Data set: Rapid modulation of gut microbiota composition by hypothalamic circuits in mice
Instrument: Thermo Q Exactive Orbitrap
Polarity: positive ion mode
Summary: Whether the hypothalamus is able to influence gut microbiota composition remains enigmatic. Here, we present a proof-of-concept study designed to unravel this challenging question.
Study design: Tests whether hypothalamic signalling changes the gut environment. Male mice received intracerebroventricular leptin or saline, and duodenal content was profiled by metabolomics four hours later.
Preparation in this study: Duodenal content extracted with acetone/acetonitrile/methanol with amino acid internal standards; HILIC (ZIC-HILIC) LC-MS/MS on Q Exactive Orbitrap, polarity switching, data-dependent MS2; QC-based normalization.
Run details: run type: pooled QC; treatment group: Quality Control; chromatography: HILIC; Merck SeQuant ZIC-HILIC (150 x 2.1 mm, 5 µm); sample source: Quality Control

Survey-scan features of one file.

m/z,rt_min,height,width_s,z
259.1076,13.52,1.1e6,13,-
184.0732,13.52,9.7e5,16,-
64.5264,13.52,7.9e5,16,-
104.1070,13.52,7.0e5,23,1
308.0902,13.52,3.6e5,16,-
371.1685,13.52,2.9e5,16,-
86.0712,13.52,1.7e5,200,-
117.0658,13.52,1.1e5,19,-
358.0347,13.52,9.6e4,16,-
188.1393,13.52,8.6e4,58,-
165.1022,13.52,7.5e4,74,-
109.0716,13.52,6.2e4,35,-
81.0252,13.52,6.2e4,210,-
102.0662,13.52,5.7e4,48,-
138.0662,13.52,5.5e4,187,-
242.1496,13.52,5.2e4,151,-
432.2799,13.52,4.9e4,248,-
241.1545,13.52,4.6e4,42,-
115.0726,13.52,4.5e4,135,-
169.1335,13.52,4.3e4,126,-
476.3062,13.52,4.2e4,132,-
167.0926,13.52,4.1e4,32,-
95.0240,13.52,3.9e4,717,-
68.0451,13.52,3.7e4,106,-
175.1104,13.52,3.1e4,26,-
72.0808,13.57,4.3e5,29,-
266.1598,13.57,2.2e5,13,-
138.1025,13.57,2.1e5,23,-
116.1070,13.57,1.5e5,329,-
348.0793,13.57,9.7e4,16,-
123.0996,13.57,5.5e4,155,-
163.0712,13.63,2.9e5,13,-
387.2709,13.63,2.0e5,13,-
365.0693,13.63,9.8e4,23,-
174.1277,13.63,4.1e4,338,-
171.1127,13.63,4.0e4,126,-
228.1283,13.63,3.1e4,61,-
269.1605,13.68,5.6e5,13,-
138.0581,13.68,2.1e5,26,-
625.1152,13.68,1.4e5,13,-
608.0890,13.68,1.4e5,16,-
630.0707,13.68,1.1e5,13,-
652.0523,13.68,5.3e4,13,-
100.0505,13.68,4.0e4,68,-
66.0340,13.74,2.5e5,190,-
83.0807,13.74,1.9e5,158,-
542.0678,13.74,6.6e4,16,-
182.0924,13.74,4.6e4,123,-
186.0760,13.74,3.7e4,39,-
222.1345,13.74,3.3e4,110,-
150.1125,13.74,2.7e4,16,-
132.1131,13.74,2.3e4,58,-
137.1073,13.74,2.2e4,16,-
141.1134,13.79,9.4e5,32,-
108.0682,13.79,4.5e5,181,-
142.9480,13.79,3.0e5,58,-
283.1011,13.79,1.6e5,10,-
502.4980,13.79,5.7e4,71,-
114.0730,13.79,5.1e4,55,-
95.0635,13.79,5.1e4,81,-
159.1127,13.79,4.1e4,206,-
90.0942,13.79,4.0e4,55,-
390.2995,13.79,3.6e4,161,-
330.2786,13.79,3.1e4,13,-
137.0458,13.84,1.1e6,26,-
79.9898,13.84,6.6e5,32,-
114.0704,13.84,2.4e5,116,-
204.0866,13.84,1.2e5,58,-
437.2503,13.84,1.2e5,16,-
152.0705,13.84,1.0e5,447,-
324.0587,13.84,9.0e4,16,-
83.0675,13.84,7.5e4,48,-
124.0756,13.84,7.2e4,35,-
234.9563,13.84,6.2e4,58,-
262.9066,13.84,4.2e4,36,-
346.0405,13.84,3.7e4,19,-
149.0710,13.84,3.4e4,312,-
123.0916,13.84,3.3e4,505,-
114.0350,13.84,3.2e4,26,-
105.9535,13.84,3.2e4,113,-
243.9414,13.84,3.1e4,48,-
190.1438,13.84,3.0e4,45,-
115.1229,13.84,2.9e4,29,-
438.3208,13.84,2.7e4,68,-
164.9300,13.90,6.2e4,58,-
154.0738,13.90,3.0e4,23,-
81.0337,13.90,2.5e4,29,-
156.0655,13.90,2.1e4,22,-
193.0819,13.95,4.3e5,13,-
234.1083,13.95,2.6e5,16,-
227.1250,14.00,4.2e5,65,-
158.9640,14.00,1.2e5,58,-
303.1449,14.00,1.1e5,13,-
245.1857,14.00,1.0e5,13,-
181.0144,14.00,3.8e4,61,-
145.1084,14.00,3.5e4,52,-
172.1080,14.00,3.0e4,71,-
758.5677,14.00,2.5e4,84,-
123.0552,14.06,5.6e5,16,-
136.0481,14.06,3.2e5,68,-
90.9766,14.06,1.7e5,61,-
110.0201,14.06,1.2e5,177,-
227.9255,14.06,8.8e4,55,-
340.1975,14.06,6.1e4,13,-
158.9219,14.06,4.8e4,55,-
152.0220,14.06,4.1e4,58,-
226.9513,14.06,3.7e4,55,-
178.9926,14.06,2.8e4,55,-
370.0518,14.06,2.6e4,48,-
124.1001,14.11,5.5e5,29,-
359.2648,14.11,1.3e5,29,-
114.0743,14.11,4.7e4,61,-
132.0967,14.11,3.3e4,36,-
92.0592,14.11,3.2e4,58,-
179.1178,14.11,2.9e4,32,-
72.0809,14.16,4.1e5,52,-
220.0926,14.16,1.4e5,13,-
460.3122,14.16,7.3e4,13,-
147.9837,14.16,3.7e4,239,-
208.9182,14.16,3.4e4,32,-
118.0906,14.16,2.9e4,42,-
164.1070,14.16,2.8e4,139,-
172.0968,14.16,2.4e4,45,-
148.9352,14.16,2.4e4,29,-
189.1021,14.16,2.1e4,45,-
114.0999,14.22,5.9e4,26,-
227.1387,14.22,4.5e4,23,-
217.1546,14.22,4.2e4,116,-
148.0734,14.22,3.6e4,16,-
195.1127,14.22,3.1e4,26,-
635.5423,14.22,2.5e4,42,-
118.0659,14.22,2.5e4,19,-
130.0651,14.22,2.2e4,23,-
79.9898,14.27,6.6e5,48,-
83.0581,14.27,3.6e5,52,-
148.9934,14.27,2.3e5,55,-
183.9746,14.27,5.6e4,58,-
213.9827,14.27,4.9e4,55,-
121.9744,14.27,4.8e4,58,-
152.0585,14.27,4.6e4,81,-
186.0873,14.27,3.5e4,61,-
243.8993,14.27,3.3e4,29,-
380.3266,14.27,3.3e4,55,-
250.9723,14.27,3.2e4,32,-
115.0726,14.27,3.0e4,97,-
292.2268,14.27,3.0e4,81,-
150.1125,14.27,2.9e4,26,-
158.0811,14.27,2.7e4,32,-
222.1123,14.27,2.7e4,39,-
196.1081,14.27,2.1e4,29,-
342.1558,14.33,1.4e5,13,-
181.9882,14.33,1.2e5,71,-
142.0264,14.33,9.4e4,100,-
684.2552,14.33,7.5e4,10,-
370.2083,14.33,6.0e4,23,-
241.0016,14.33,5.3e4,55,-
135.0028,14.33,4.4e4,55,-
388.3052,14.33,4.4e4,61,-
689.2103,14.33,4.3e4,16,-
146.0600,14.33,2.3e4,19,-
141.1134,14.38,8.9e5,52,-
74.0601,14.38,7.5e5,68,-
107.9668,14.38,6.9e5,61,-
124.1001,14.38,4.5e5,116,-
340.1976,14.38,1.5e5,13,-
209.9459,14.38,1.3e5,61,-
199.9753,14.38,1.1e5,42,-
175.9542,14.38,7.4e4,58,-
373.2554,14.38,7.1e4,13,-
172.9563,14.38,4.5e4,52,-
199.1077,14.38,4.1e4,129,-
173.0434,14.38,3.3e4,52,-
164.0083,14.38,3.2e4,36,-
441.3398,14.38,3.1e4,58,-
261.9172,14.38,2.8e4,48,-
330.2788,14.38,2.5e4,29,-
400.2950,14.38,2.5e4,23,-
269.1605,14.43,1.9e5,13,-
70.0653,14.43,1.4e5,116,-
123.9408,14.43,1.3e5,42,-
80.9480,14.43,9.8e4,58,-
180.0873,14.43,7.8e4,42,-
165.9254,14.43,5.9e4,52,-
152.0540,14.43,4.9e4,29,-
155.0687,14.43,3.5e4,16,-
216.1956,14.43,3.0e4,87,-
156.1131,14.43,2.5e4,36,-
137.0589,14.43,2.2e4,29,-
127.0610,14.43,2.0e4,29,-
82.0481,14.49,8.1e5,289,-
287.1169,14.49,3.5e5,13,-
192.9444,14.49,1.2e5,55,-
114.0718,14.49,8.2e4,145,-
142.9386,14.49,5.1e4,42,-
142.0975,14.49,3.7e4,135,-
183.9652,14.49,3.3e4,26,-
225.1231,14.49,3.3e4,23,-
134.0712,14.49,3.0e4,161,-
164.9205,14.49,3.0e4,29,-
80.0325,14.49,2.7e4,55,-
154.0974,14.54,5.6e4,148,-
132.0032,14.54,4.7e4,58,-
201.9909,14.54,3.9e4,48,-
201.9756,14.54,3.6e4,55,-
73.0842,14.54,2.1e4,48,-
326.1818,14.60,3.0e4,19,-
122.0844,14.65,9.1e5,48,-
384.7716,14.65,1.2e5,16,2
274.0422,14.65,1.0e5,26,-
359.2396,14.65,8.2e4,35,-
283.9975,14.65,6.7e4,26,-
304.0319,14.65,6.5e4,26,-
121.0841,14.65,3.9e4,52,-
190.1072,14.65,3.7e4,29,-
179.1543,14.65,3.4e4,16,-
174.1126,14.65,2.7e4,45,-
264.0136,14.65,2.6e4,23,-
158.0925,14.65,2.2e4,29,-
389.1208,14.70,8.5e5,23,1
550.2049,14.70,4.2e5,13,1
297.1318,14.70,3.2e5,19,-
222.0290,14.70,3.1e5,23,-
185.0707,14.70,2.3e5,19,-
124.9998,14.70,2.3e5,19,-
572.1874,14.70,1.6e5,16,-
469.6631,14.70,1.1e5,10,-
302.5657,14.70,1.1e5,13,-
278.1603,14.70,1.1e5,16,-
474.2664,14.70,9.4e4,13,-
561.1960,14.70,8.9e4,13,-
480.6544,14.70,8.5e4,13,-
427.1056,14.70,8.2e4,16,-
98.9838,14.70,7.4e4,16,-
166.0263,14.70,6.9e4,23,-
252.1440,14.70,4.5e4,19,-
770.8470,14.70,3.3e4,13,-
169.1335,14.70,2.7e4,197,-
184.0666,14.76,4.3e5,16,-
184.0845,14.76,1.5e5,19,-
184.0080,14.76,1.1e5,13,-
184.1414,14.76,1.1e5,23,-
428.2867,14.76,1.1e5,16,-
184.0600,14.76,9.7e4,16,-
286.5972,14.76,4.0e4,13,-
269.1605,14.81,1.8e5,13,-
405.0916,14.81,6.4e4,13,-
198.1236,14.86,5.5e5,13,-
74.0601,14.86,5.4e5,13,-
84.0574,14.86,4.7e5,81,-
474.0985,14.86,8.4e4,23,-
385.2550,14.86,5.5e4,32,-
325.0242,14.86,4.0e4,19,-
476.3057,14.86,3.7e4,77,-
314.9955,14.86,3.1e4,19,-
168.1132,14.86,2.8e4,45,-
83.0462,14.86,2.1e4,26,-
141.1134,14.92,7.3e5,16,-
322.1870,14.92,5.0e5,13,1
291.0325,14.92,1.4e5,16,-
331.2336,14.92,1.4e5,13,-
356.1922,14.92,6.9e4,13,-
228.0370,14.92,5.5e4,23,-
351.9849,14.92,3.6e4,23,-
342.0143,14.92,3.5e4,19,-
83.0719,14.92,3.0e4,42,-
137.1074,14.92,2.6e4,103,-
126.1025,14.92,2.3e4,74,-
76.0394,14.97,8.1e5,32,-
107.9668,14.97,1.6e5,16,-
374.2393,14.97,1.4e5,13,-
225.1231,14.97,4.1e4,71,-
114.0347,14.97,3.5e4,22,-
183.0877,14.97,2.0e4,42,-
326.0043,15.03,8.7e4,29,-
465.1066,15.03,4.1e4,19,-
81.0259,15.03,3.1e4,22,-
104.0706,15.08,1.0e6,23,-
262.0503,15.08,8.1e5,13,-
141.1134,15.08,7.1e5,23,-
74.0601,15.08,6.0e5,36,-
304.0223,15.08,4.2e5,16,-
252.9769,15.08,3.1e5,13,-
133.0277,15.08,3.0e5,13,-
248.0214,15.08,2.6e5,10,-
137.9831,15.08,2.2e5,19,-
169.0607,15.08,1.8e5,55,-
157.0608,15.08,1.3e5,45,-
160.0968,15.08,1.1e5,68,-
423.9714,15.08,7.7e4,13,-
275.9733,15.08,5.9e4,13,-
271.0744,15.08,3.4e4,58,-
186.0872,15.08,2.7e4,110,-
196.1081,15.08,2.6e4,61,-
80.0326,15.08,2.5e4,42,-
155.0450,15.08,2.3e4,16,-
123.0552,15.13,6.9e5,29,-
72.0809,15.13,3.6e5,45,-
197.1033,15.13,2.0e5,19,-
183.9651,15.13,1.9e5,39,-
83.0405,15.13,1.7e5,48,-
257.9322,15.13,1.6e5,16,-
384.7717,15.13,1.5e5,13,2
262.8874,15.13,9.2e4,19,-
234.9468,15.13,8.0e4,26,-
186.1362,15.13,5.8e4,13,-
95.0635,15.13,4.1e4,42,-
133.0800,15.13,3.5e4,42,-
118.0661,15.13,3.0e4,64,-
132.1070,15.13,2.0e4,48,-
249.0451,15.19,4.6e5,16,-
206.1144,15.19,3.3e5,16,-
294.1808,15.19,1.2e5,13,-
245.0380,15.19,8.4e4,16,-
113.1073,15.19,3.0e4,58,-
158.9124,15.24,5.8e4,35,-
181.0143,15.24,3.0e4,68,-
288.2027,15.29,4.4e5,29,1
83.0579,15.29,4.2e5,23,-
142.9385,15.29,3.2e5,35,-
164.9204,15.29,1.1e5,39,-
126.0341,15.29,9.2e4,16,-
326.1821,15.29,9.1e4,13,-
227.1136,15.29,8.2e4,16,-
227.9160,15.29,6.6e4,35,-
228.1341,15.29,3.9e4,155,-
90.0884,15.29,3.9e4,258,-
180.8943,15.29,3.9e4,16,-
261.9076,15.29,3.4e4,19,-
123.0992,15.29,3.3e4,29,-
122.0270,15.29,3.0e4,19,-
154.0722,15.29,2.9e4,35,-
431.1016,15.29,2.9e4,32,-
140.1070,15.29,2.9e4,52,-
214.1185,15.29,2.8e4,74,-
171.1128,15.29,2.6e4,103,-
228.1705,15.29,2.3e4,29,-
126.1277,15.29,2.2e4,39,-
195.0054,15.29,2.1e4,36,-
319.1398,15.35,3.7e5,13,-
240.1705,15.35,1.5e5,16,-
199.1429,15.46,9.0e4,16,-
104.0706,15.51,1.2e6,26,-
292.2016,15.51,5.6e5,13,-
75.0634,15.51,2.4e4,39,-
355.3396,15.51,2.1e4,35,-
138.0582,15.51,2.0e4,42,-
260.1967,15.56,4.4e5,16,1
317.2181,15.56,1.6e5,13,-
123.0995,15.56,5.0e4,32,-
227.1388,15.56,3.2e4,29,-
186.1236,15.56,3.1e4,42,-
194.0593,15.56,2.6e4,42,-
134.1176,15.56,2.5e4,103,-
188.1281,15.56,2.4e4,45,-
145.1084,15.56,2.3e4,42,-
168.0655,15.56,2.2e4,32,-
123.0553,15.62,6.3e5,42,-
83.0399,15.62,1.4e5,48,-
199.9752,15.62,8.3e4,55,-
94.0451,15.62,6.4e4,35,-
190.0975,15.62,5.0e4,16,-
151.0352,15.67,1.1e6,52,1
165.0509,15.67,2.9e5,52,-
192.0617,15.67,1.7e5,55,-
152.0360,15.67,1.2e5,55,-
142.9480,15.67,8.8e4,52,-
110.0083,15.67,4.9e4,61,-
167.0484,15.67,4.7e4,52,-
146.0965,15.67,2.0e4,29,-
122.0844,15.72,7.3e5,32,-
383.2033,15.72,4.2e4,13,-
255.1449,15.83,1.8e5,13,-
168.0254,15.83,8.6e4,42,-
179.1178,15.83,3.7e4,90,-
234.9563,15.83,2.9e4,39,-
662.5698,15.83,2.5e4,29,-
222.1122,15.83,2.1e4,26,-
90.9766,15.88,1.2e5,58,-
388.2539,15.88,7.6e4,361,-
347.2283,15.88,6.2e4,13,-
213.9828,15.88,4.5e4,52,-
166.0514,15.88,3.6e4,45,-
123.0402,15.88,3.2e4,64,-
104.0706,15.94,1.0e6,36,-
76.0394,15.94,7.4e5,68,-
122.0844,15.94,6.7e5,23,-
271.1524,15.94,1.1e5,13,-
209.9460,15.94,9.1e4,55,-
123.9408,15.94,8.5e4,55,-
192.9444,15.94,7.2e4,39,-
165.9254,15.94,3.6e4,32,-
361.2441,15.94,3.2e4,13,-
170.0410,15.94,3.1e4,35,-
92.0592,15.94,2.8e4,36,-
81.0337,15.94,2.7e4,26,-
227.9255,15.94,2.3e4,19,-
208.1332,15.94,2.1e4,36,-
107.9668,15.99,4.3e5,52,-
260.1966,15.99,3.9e5,16,-
83.0579,15.99,3.8e5,45,-
